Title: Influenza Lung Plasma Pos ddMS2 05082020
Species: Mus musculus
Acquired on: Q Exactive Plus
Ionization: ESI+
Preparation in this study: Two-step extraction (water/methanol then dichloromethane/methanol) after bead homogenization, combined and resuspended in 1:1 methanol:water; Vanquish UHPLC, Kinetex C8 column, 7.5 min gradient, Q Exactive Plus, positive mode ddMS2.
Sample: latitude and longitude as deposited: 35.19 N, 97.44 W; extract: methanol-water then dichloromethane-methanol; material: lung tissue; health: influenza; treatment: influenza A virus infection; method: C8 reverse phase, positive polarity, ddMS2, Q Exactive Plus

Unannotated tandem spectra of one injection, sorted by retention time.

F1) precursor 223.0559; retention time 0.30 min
[223.0557] 100
[217.9629] 9
[199.9901] 36
[199.9514] 10
[186.0903] 49
[185.0825] 25
[181.9795] 25
[176.9458] 5
[164.9303] 10
[163.9692] 3
[159.0793] 3
[156.9750] 3
[119.9955] 5
[108.0687] 22
[107.0608] 5
[96.9223] 5
[84.9603] 9
[56.9655] 7

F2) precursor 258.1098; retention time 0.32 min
[258.1102] 32
[234.9616] 1
[199.9914] 1
[184.0735] 11
[125.0001] 23
[104.1075] 100
[98.9848] 2
[86.0971] 17
[84.9604] 2
[71.0738] 2
[60.0816] 8

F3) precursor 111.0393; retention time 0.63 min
[106.0153] 3
[97.0100] 64
[94.0291] 2
[93.0704] 3
[88.0048] 100
[87.0046] 4
[83.0610] 5
[83.0499] 4
[82.0532] 2
[79.0185] 4
[78.9994] 3
[77.0136] 2
[68.0502] 2
[67.0550] 2
[60.0452] 6
[56.9656] 12
[55.0550] 4
[55.0186] 2

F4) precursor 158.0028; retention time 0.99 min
[139.9824] 13
[139.9636] 4
[129.9790] 15
[125.0028] 100
[116.9670] 12
[113.0598] 4
[112.0761] 6
[111.9688] 34
[106.9924] 54
[97.0082] 57
[88.9529] 8
[88.0764] 3
[80.9457] 5
[78.9977] 20
[74.0243] 4
[70.9425] 11
[67.0550] 3
[54.9477] 7

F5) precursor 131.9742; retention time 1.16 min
[126.9984] 2
[125.9614] 3
[122.0196] 100
[108.9145] 3
[107.9506] 3
[104.0089] 4
[99.0038] 58
[97.0082] 12
[90.9038] 32
[87.0446] 2
[86.0970] 65
[86.0605] 2
[80.9935] 5
[78.9976] 5
[72.9379] 2
[69.0706] 4
[61.0082] 2
[60.9872] 2

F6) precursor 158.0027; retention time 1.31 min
[139.9824] 10
[139.9633] 3
[130.0653] 3
[129.9792] 14
[125.0028] 100
[116.9667] 11
[113.0600] 4
[112.0760] 7
[111.9687] 34
[106.9924] 51
[102.0918] 4
[97.0081] 60
[88.9530] 6
[88.0761] 3
[80.9456] 3
[78.9976] 18
[70.9425] 11
[54.9477] 6

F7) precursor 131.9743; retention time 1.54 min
[126.9620] 2
[122.0196] 100
[114.0550] 2
[108.9141] 4
[107.9509] 2
[104.0094] 4
[99.0038] 57
[97.0083] 11
[90.9038] 23
[90.0555] 2
[86.0971] 51
[86.0605] 2
[84.0449] 2
[80.9935] 4
[78.9977] 4
[69.0707] 2
[60.9873] 2
[56.9656] 2

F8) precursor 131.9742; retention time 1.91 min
[126.9984] 2
[122.0196] 100
[117.0136] 1
[114.0551] 2
[108.9145] 3
[107.9515] 2
[104.0094] 3
[99.0038] 47
[97.0081] 11
[92.9960] 1
[90.9038] 21
[86.0970] 57
[86.0606] 1
[80.9934] 4
[78.9977] 4
[69.0704] 2
[60.9874] 2
[58.0658] 1

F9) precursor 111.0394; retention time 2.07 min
[106.0154] 4
[97.0101] 66
[94.0294] 2
[93.0704] 2
[88.0048] 100
[87.0046] 4
[83.0610] 3
[83.0499] 3
[79.0184] 3
[78.9995] 3
[77.0135] 2
[74.9760] 2
[68.0502] 2
[60.0452] 7
[57.9356] 1
[56.9656] 13
[55.0551] 3
[55.0186] 1

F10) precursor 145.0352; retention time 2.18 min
[145.0356] 6
[140.0300] 2
[127.0389] 3
[122.0196] 100
[121.9666] 14
[120.0241] 1
[117.0699] 1
[104.0091] 2
[99.0446] 10
[99.0038] 1
[97.0082] 12
[84.9602] 4
[81.0340] 1
[78.9976] 4
[71.0498] 4
[62.9299] 5
[60.9872] 4

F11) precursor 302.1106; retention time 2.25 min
[302.1110] 89
[181.0823] 6
[180.0746] 39
[137.0688] 15
[123.0532] 100

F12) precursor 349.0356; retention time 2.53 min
[349.0371] 100
[222.9433] 3
